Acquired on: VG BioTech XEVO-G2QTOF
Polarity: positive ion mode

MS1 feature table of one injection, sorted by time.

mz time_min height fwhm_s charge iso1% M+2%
148.058 2.53 1.5e2 2 - - -
250.132 2.54 1.2e2 4 - - -
153.054 2.54 1.2e2 2 - - -
184.985 2.55 1.3e2 3 - - -
202.951 2.55 3.1e2 8 - - -
113.965 2.55 2.1e2 3 - - -
531.125 2.55 1.4e2 2 - - -
139.039 2.56 2.5e2 2 - - -
335.101 2.56 2.0e2 1 - - -
342.218 2.56 1.1e2 2 - - -
89.505 2.57 1.8e2 8 - - -
139.001 2.57 1.4e2 5 - - -
342.211 2.57 1.3e2 3 - - -
153.092 2.57 1.1e2 2 - - -
135.102 2.58 1.2e2 3 - - -
266.662 2.58 2.0e2 4 - - -
158.003 2.58 1.6e2 2 - - -
605.238 2.59 2.9e2 3 1 51 -
792.300 2.59 1.6e2 3 - - -
168.067 2.59 2.3e2 5 - - -
367.268 2.59 1.6e2 3 - - -
113.967 2.59 1.2e2 1 - - -
257.647 2.60 3.9e2 1 - - -
168.064 2.60 3.0e2 2 - - -
484.206 2.60 2.1e2 3 - - -
146.118 2.60 3.2e2 1 - - -
148.058 2.61 1.5e2 4 - - -
112.018 2.61 1.8e2 1 - - -
127.076 2.61 1.2e2 4 - - -
646.250 2.61 1.4e2 3 - - -
454.179 2.61 1.1e2 4 - - -
199.985 2.62 1.4e2 6 - - -
89.510 2.62 1.1e2 3 - - -
171.992 2.64 2.4e2 4 - - -
156.964 2.64 1.7e2 5 - - -
249.119 2.64 1.6e2 4 - - -
365.250 2.64 1.2e2 4 - - -
238.105 2.65 2.4e2 2 - - -
239.153 2.65 1.7e2 3 - - -
148.061 2.65 1.2e2 8 - - -
